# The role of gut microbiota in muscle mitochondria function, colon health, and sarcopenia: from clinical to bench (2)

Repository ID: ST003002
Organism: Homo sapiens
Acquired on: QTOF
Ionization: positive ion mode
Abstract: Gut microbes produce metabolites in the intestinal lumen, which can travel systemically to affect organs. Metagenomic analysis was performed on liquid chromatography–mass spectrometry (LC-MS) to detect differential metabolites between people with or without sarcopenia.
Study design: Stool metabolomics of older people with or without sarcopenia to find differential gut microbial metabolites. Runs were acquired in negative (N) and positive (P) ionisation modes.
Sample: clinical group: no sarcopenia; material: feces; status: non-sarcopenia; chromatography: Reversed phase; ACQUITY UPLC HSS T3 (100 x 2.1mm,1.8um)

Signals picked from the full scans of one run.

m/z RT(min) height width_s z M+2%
232.003 1.66 1.7e3 58 - -
173.961 1.67 1.3e4 63 1 -
114.948 1.67 8.8e3 65 - -
155.975 1.67 5.9e3 76 - -
158.997 1.67 4.3e3 95 - -
72.938 1.67 4.1e3 71 - -
124.024 1.67 2.9e3 108 - -
172.977 1.67 2.2e3 65 - -
131.950 1.68 1.7e3 64 - -
157.018 1.69 4.1e3 123 - -
214.987 1.69 3.8e3 64 - -
150.055 1.69 1.3e3 5 - -
268.104 1.70 1.4e4 3 1 -
82.998 1.70 1.3e3 78 - -
189.124 1.73 2.0e3 5 - -
203.059 1.74 2.9e3 4 - -
187.064 1.77 1.4e3 106 - -
252.109 1.79 1.1e4 4 1 -
136.062 1.79 5.7e3 4 1 -
86.097 1.79 4.6e3 5 - -
173.165 1.79 5.2e4 4 1 -
156.139 1.79 2.0e3 4 - -
166.087 1.80 1.3e5 3 1 -
103.055 1.80 1.0e4 4 1 -
264.054 1.80 3.4e3 4 1 -
77.039 1.80 3.2e3 4 - -
149.060 1.80 1.6e3 4 - -
79.055 1.80 1.4e3 4 - -
204.033 1.80 1.2e3 4 - -
339.039 1.80 1.2e3 3 - -
91.055 1.80 1.2e3 4 - -
120.081 1.81 1.4e5 3 1 -
131.049 1.81 4.3e3 3 1 -
107.049 1.81 2.8e3 4 - -
93.070 1.81 1.2e3 4 - -
178.123 1.82 1.3e3 6 - -
258.218 1.84 3.1e3 4 1 -
189.124 1.85 1.7e3 4 - -
127.050 1.87 2.6e3 3 - -
231.084 1.89 1.3e3 4 - -
154.050 1.89 1.2e3 5 - -
158.118 1.90 1.4e3 3 - -
140.002 1.94 8.2e3 128 - -
100.076 1.96 9.7e3 4 1 -
231.170 2.01 1.7e3 4 - -
217.105 2.02 8.0e3 3 1 -
195.122 2.02 4.2e3 3 - -
448.204 2.02 1.8e3 5 - -
220.118 2.05 6.4e3 3 1 -
242.100 2.05 2.3e3 3 - -
231.170 2.18 4.6e3 3 1 -
173.165 2.18 3.8e4 3 1 -
156.139 2.18 4.3e3 4 1 -
72.081 2.18 2.0e3 4 - -
252.145 2.19 5.3e3 3 1 -
111.044 2.22 2.5e3 3 - -
211.107 2.25 1.2e3 3 - -
185.129 2.26 4.8e3 3 1 -
229.154 2.26 2.4e3 13 - -
126.092 2.26 2.0e3 3 - -
282.120 2.26 1.3e3 3 - -
187.145 2.28 1.1e4 3 1 -
101.950 2.28 3.4e3 156 - -
145.133 2.28 2.0e3 3 - -
86.097 2.28 1.3e3 5 - -
105.070 2.31 9.2e3 4 1 -
209.127 2.31 2.6e3 6 - -
275.110 2.31 2.5e3 3 - -
122.096 2.32 3.4e3 4 1 -
210.129 2.36 8.0e3 3 1 -
192.095 2.36 6.1e3 3 - -
193.102 2.36 3.0e3 3 - -
191.089 2.36 1.6e3 3 - -
188.070 2.38 1.0e4 3 1 -
205.097 2.38 7.4e3 3 1 -
261.131 2.38 3.4e4 3 1 -
239.149 2.38 2.0e4 3 1 -
256.176 2.38 2.5e3 3 - -
277.105 2.38 1.9e3 3 - -
169.122 2.39 1.9e3 4 - -
227.125 2.39 1.6e3 4 - -
231.170 2.40 1.2e3 4 - -
200.047 2.43 1.3e4 3 1 24
154.042 2.43 8.5e3 3 1 26
430.228 2.44 4.3e3 3 1 -
435.183 2.44 1.4e3 2 - -
187.181 2.49 6.2e4 3 1 -
170.154 2.49 1.6e3 3 - -
86.097 2.50 3.4e3 4 - -
272.233 2.53 1.8e3 3 - -
262.986 2.55 1.7e3 3 - -
295.115 2.57 1.2e3 3 - -
319.135 2.61 2.9e3 2 - -
207.149 2.62 7.5e3 3 1 -
305.157 2.66 4.0e4 2 1 -
300.202 2.66 2.1e4 2 1 -
283.175 2.66 1.3e4 2 1 -
321.130 2.66 2.5e3 2 - -
251.101 2.66 1.3e3 2 - -
421.168 2.67 1.3e3 3 - -
319.151 2.67 2.8e3 4 1 -
153.091 2.70 1.3e3 62 - -
201.160 2.72 3.3e3 3 - -
444.243 2.74 9.1e3 3 1 -
449.198 2.74 2.3e3 3 - -
114.091 2.76 5.9e3 3 1 -
144.081 2.80 1.4e4 3 1 -
161.108 2.80 1.5e3 4 - -
201.159 2.80 1.2e3 2 - -
298.097 2.81 3.9e3 3 1 -
373.183 2.81 2.7e3 3 1 -
310.147 2.82 3.8e3 3 1 -
196.097 2.83 3.0e3 3 - -
142.976 2.83 1.5e3 155 - -
130.159 2.83 1.4e3 5 - -
298.238 2.86 1.4e3 3 - -
247.144 2.87 2.7e3 3 1 -
221.165 2.87 2.2e3 3 - -
327.201 2.88 4.7e3 2 1 -
365.156 2.88 1.9e3 3 - -
344.228 2.89 2.5e4 2 1 -
349.183 2.89 1.7e4 2 1 -
160.076 2.92 2.3e3 3 - -
180.978 2.92 1.8e3 148 - -
331.165 2.93 3.0e3 3 1 -
256.964 2.93 1.7e3 127 - -
291.123 2.93 1.7e3 3 - -
373.182 3.01 1.8e3 4 1 -
82.071 3.03 3.0e3 3 - -
113.096 3.03 1.6e3 4 - -
110.065 3.04 1.7e4 3 1 -
185.097 3.04 4.6e3 2 - -
223.044 3.04 2.0e3 3 - -
229.061 3.05 1.2e3 3 - -
388.254 3.07 1.7e4 2 1 -
231.113 3.07 7.7e3 3 1 -
158.096 3.07 3.6e3 3 - -
229.097 3.07 1.6e3 3 - -
371.227 3.07 1.5e3 3 - -
409.183 3.07 1.2e3 2 - -
393.209 3.08 9.0e3 2 1 -
185.108 3.08 4.5e3 3 - -
285.167 3.09 1.4e3 3 - -
238.107 3.13 1.4e3 3 - -
335.149 3.16 2.5e3 3 1 -
295.157 3.16 1.9e3 3 - -
183.096 3.17 1.9e3 13 - -
231.113 3.17 1.7e3 4 - -
252.123 3.19 1.7e3 3 - -
167.106 3.20 1.6e3 22 - -
209.117 3.22 1.3e3 20 - -
265.105 3.23 2.3e3 4 - -
444.243 3.23 1.2e3 3 - -
432.280 3.24 1.3e4 2 1 -
437.235 3.24 5.3e3 2 1 -
225.111 3.24 2.2e3 12 - -
207.101 3.24 2.0e3 6 - -
269.174 3.25 2.1e3 3 - -
285.167 3.26 5.6e3 3 1 -
153.127 3.26 2.9e3 2 - -
86.097 3.31 4.4e4 5 1 -
379.175 3.31 2.3e3 2 - -
235.182 3.32 9.6e5 5 1 1
257.163 3.32 5.6e3 4 1 -
164.071 3.36 8.1e3 3 1 -
224.092 3.36 6.2e3 3 1 -
246.074 3.36 5.5e3 3 1 -
206.081 3.37 1.3e3 2 - -
476.306 3.39 8.6e3 2 1 -
481.261 3.39 3.3e3 2 1 -
206.129 3.41 6.3e3 3 1 -
183.094 3.42 1.5e3 5 - -
285.167 3.45 1.6e3 3 - -
418.246 3.46 2.4e3 3 1 -
423.201 3.46 2.0e3 3 - -
520.332 3.51 6.0e3 3 1 -
525.287 3.51 2.4e3 3 1 -
214.047 3.52 1.4e3 2 - -
146.060 3.53 3.8e3 3 - -
192.066 3.53 1.7e3 3 - -
263.089 3.54 1.2e3 3 - -
209.117 3.55 1.4e3 14 - -
333.167 3.56 3.1e3 3 1 -
323.158 3.56 1.2e3 2 - -
462.272 3.60 5.0e3 3 1 -
467.227 3.60 2.5e3 2 - -
225.111 3.60 1.3e3 27 - -
564.358 3.63 4.8e3 2 1 -
569.313 3.63 1.9e3 3 1 -
265.105 3.71 1.3e3 5 - -
211.133 3.71 1.3e3 8 - -
506.299 3.71 6.1e3 2 1 -
511.254 3.71 2.4e3 3 1 -
608.384 3.73 4.2e3 2 1 -
613.339 3.73 1.4e3 2 - -
167.106 3.80 1.3e3 37 - -
227.127 3.80 1.7e3 7 - -
550.324 3.82 4.9e3 2 1 -
652.410 3.82 4.1e3 2 1 -
555.279 3.82 1.6e3 2 - -
657.365 3.83 1.3e3 3 - -
269.142 3.88 1.6e3 3 - -
291.124 3.88 1.4e3 3 - -
241.144 3.88 1.4e3 9 - -
235.107 3.90 4.3e3 3 1 -
257.090 3.90 2.6e3 3 1 -
696.436 3.91 4.2e3 3 1 -
594.350 3.91 2.8e3 3 1 -
701.391 3.91 1.5e3 2 1 -
205.017 3.94 2.0e3 3 - -
239.126 3.94 1.8e3 24 - -
183.101 3.94 1.4e3 23 - -
331.115 3.95 1.8e3 5 1 -
181.123 3.95 1.3e3 40 - -
237.110 3.95 1.3e3 17 - -
326.159 3.95 1.2e3 5 - -
223.132 3.95 1.2e3 31 - -
745.417 3.99 1.5e3 2 - -
381.727 3.99 1.2e3 2 2 -
378.154 4.00 6.4e3 4 1 -
740.462 4.00 5.1e3 2 1 -
400.136 4.00 1.6e3 6 1 -
638.375 4.00 1.4e3 2 1 -
238.107 4.00 5.3e3 3 - -
164.071 4.00 3.9e3 3 - -
260.089 4.00 2.5e3 3 - -
202.050 4.01 1.2e3 3 - -
334.165 4.04 4.2e3 2 1 -
362.159 4.05 2.5e3 5 1 -
367.115 4.05 2.4e3 5 - -
403.740 4.06 2.1e3 3 2 -
146.060 4.07 2.6e4 3 1 -
784.488 4.07 5.5e3 2 1 -
401.262 4.07 2.0e3 3 2 -
789.443 4.07 1.6e3 2 1 -
130.065 4.08 3.2e3 4 1 -
222.076 4.08 1.3e3 3 - -
359.157 4.10 2.7e3 5 1 -
337.174 4.10 1.8e3 5 - -
182.082 4.10 1.7e3 5 - -
243.091 4.12 3.4e3 3 - -
828.514 4.14 5.9e3 2 1 7
423.275 4.14 3.3e3 3 2 -
425.753 4.14 3.1e3 3 2 -
833.470 4.14 1.5e3 3 1 -
607.311 4.16 1.2e3 5 1 -
355.115 4.17 1.3e3 3 - -
369.094 4.20 3.9e3 3 1 -
364.139 4.20 2.0e3 4 1 -
445.288 4.20 5.3e3 3 2 -
447.766 4.20 4.7e3 3 2 -
872.540 4.20 4.3e3 2 1 -
450.243 4.20 1.5e3 3 2 -
180.978 4.20 1.5e3 127 - -
877.495 4.20 1.3e3 2 1 -
467.301 4.26 5.4e3 3 2 -
469.779 4.26 4.6e3 3 2 -
916.566 4.26 3.5e3 2 1 -
472.257 4.26 1.5e3 3 2 -
218.212 4.29 1.5e4 3 1 -
365.099 4.29 1.7e3 3 1 -
360.144 4.29 1.2e3 3 - -
489.314 4.31 4.6e3 3 2 -
491.792 4.32 3.8e3 3 2 -
960.592 4.32 1.8e3 3 1 -
494.269 4.32 1.2e3 3 2 -
89.060 4.34 4.8e3 9 - -
107.070 4.35 5.7e3 9 1 -
185.115 4.36 1.0e5 7 1 -
163.133 4.36 1.9e4 8 1 -
261.101 4.36 3.9e3 6 - -
511.327 4.37 3.8e3 2 2 -
513.805 4.37 3.0e3 2 2 -
1004.617 4.37 1.2e3 2 1 -
468.249 4.38 1.8e3 5 1 -
262.238 4.40 3.2e3 4 1 -
281.005 4.42 9.0e3 3 1 7
533.340 4.43 2.8e3 3 2 -
535.818 4.43 2.1e3 3 2 -
555.353 4.47 2.1e3 3 2 -
557.831 4.47 1.5e3 3 2 -
237.154 4.49 1.5e5 3 1 1
178.117 4.49 3.8e4 3 1 -
473.300 4.49 1.9e4 2 1 3
259.135 4.49 1.8e4 3 1 -
177.110 4.49 1.7e4 3 - -
220.127 4.49 2.0e3 4 - -
176.102 4.49 1.9e3 4 - -
275.109 4.49 1.6e3 3 - -
236.147 4.49 4.0e3 3 - -
225.148 4.51 5.0e3 3 1 -
265.141 4.51 3.7e3 3 1 -
577.367 4.52 1.3e3 3 2 -
418.212 4.56 2.5e3 4 1 -
237.185 4.60 1.2e3 3 - -
301.118 4.60 1.2e3 3 - -
319.165 4.61 5.0e3 3 1 9
341.147 4.61 2.4e3 3 1 -
181.024 4.61 2.0e3 3 - -
303.170 4.61 1.4e3 3 - -
207.159 4.62 9.3e3 4 1 -
229.141 4.62 9.2e3 4 1 -
312.217 4.65 5.0e3 3 1 -
183.078 4.69 1.6e3 2 - -
591.319 4.74 6.9e5 8 1 6
613.298 4.74 5.9e3 4 1 17
629.266 4.74 1.5e3 5 1 -
319.165 4.74 2.0e3 3 - -
621.327 4.84 1.1e4 4 1 6
256.964 4.90 1.7e3 181 - -
333.181 4.93 1.8e4 3 1 2
387.189 4.93 7.0e3 3 1 -
210.112 4.93 2.3e3 3 - -
355.163 4.93 2.0e3 3 1 -
209.105 4.93 1.7e3 3 - -
621.327 5.03 8.8e3 7 1 8
130.108 5.06 2.0e3 47 - -
307.096 5.14 7.9e4 3 1 2
162.032 5.14 2.0e3 3 - -
306.092 5.14 1.7e3 4 - -
98.070 5.14 1.2e3 3 - -
243.134 5.15 1.0e4 3 1 -
329.077 5.15 4.4e3 3 1 -
829.389 5.17 2.1e3 3 1 -
314.232 5.30 2.4e3 3 1 -
246.243 5.34 8.1e3 3 1 -
338.233 5.34 2.3e3 3 1 -
547.326 5.36 1.2e3 4 - -
391.208 5.38 1.2e3 4 - -
677.316 5.39 2.4e3 3 1 -
427.266 5.41 2.2e3 3 1 -
290.269 5.43 2.5e3 3 1 -
550.337 5.43 1.9e3 3 1 -
377.229 5.46 4.1e3 3 1 -
319.227 5.46 1.8e3 3 1 -
301.216 5.46 1.2e3 3 - -
645.290 5.47 1.6e3 3 1 -
203.180 5.47 1.2e3 4 - -
375.214 5.48 1.4e4 3 1 -
317.211 5.48 6.5e3 3 1 -
299.201 5.48 4.9e3 3 1 -
422.326 5.55 1.4e3 3 - -
187.148 5.57 1.3e3 4 - -
377.231 5.57 1.4e5 3 1 1
319.228 5.57 6.9e4 3 1 1
301.217 5.57 5.7e4 3 1 1
337.237 5.57 8.8e3 3 1 -
393.203 5.57 4.3e3 3 1 -
203.180 5.57 3.7e3 3 1 -
189.163 5.57 2.6e3 4 1 -
221.190 5.57 2.0e3 4 - -
283.206 5.57 1.8e3 3 1 -
207.138 5.57 1.8e3 4 - -
95.086 5.57 1.2e3 4 - -
278.175 5.59 8.3e3 3 1 -
276.159 5.60 2.8e3 3 1 -
128.027 5.63 3.3e3 3 - -
369.225 5.65 1.2e3 3 - -
534.342 5.66 6.3e3 3 1 -
539.297 5.66 1.9e3 3 1 -
517.315 5.66 1.4e3 3 1 -
398.341 5.71 1.6e3 3 - -
204.098 5.74 1.5e3 3 - -
226.180 5.80 4.5e3 3 1 -
266.173 5.80 3.9e3 3 - -
244.190 5.80 2.7e3 3 1 -
647.306 5.82 1.6e3 3 1 -
348.274 5.89 1.7e3 5 1 -
353.230 5.90 3.6e3 5 1 -
295.227 5.90 1.3e3 56 - -
477.393 5.91 6.0e3 3 1 -
331.165 5.92 1.2e3 3 - -
379.245 5.96 2.4e3 3 1 -
477.393 6.06 1.2e3 3 - -
365.266 6.12 1.5e3 3 - -
300.159 6.16 1.8e3 3 - -
301.156 6.20 1.5e3 4 - -
227.126 6.22 1.1e5 4 1 1
87.044 6.22 5.3e4 5 1 -
205.143 6.22 1.7e4 5 1 -
303.111 6.22 1.9e3 4 - -
243.099 6.23 2.0e3 5 - -
302.175 6.26 1.2e3 3 - -
274.275 6.31 8.5e4 3 1 1
318.301 6.36 3.3e4 3 1 1
475.378 6.42 5.0e3 3 1 -
362.326 6.42 4.2e3 3 1 -
589.300 6.45 1.9e3 7 1 -
418.212 6.50 2.0e3 4 1 -
228.196 6.64 1.1e4 8 1 -
250.178 6.64 5.5e3 8 - -
301.217 6.79 4.1e4 3 1 1
359.220 6.79 3.5e4 3 1 -
319.227 6.79 2.3e4 3 1 2
375.193 6.79 1.5e3 3 - -
207.138 6.79 1.3e3 3 - -
283.205 6.80 1.2e3 3 - -
292.235 6.87 3.6e4 3 1 1
291.229 6.88 1.5e3 4 - -
699.283 6.89 1.2e3 5 1 -
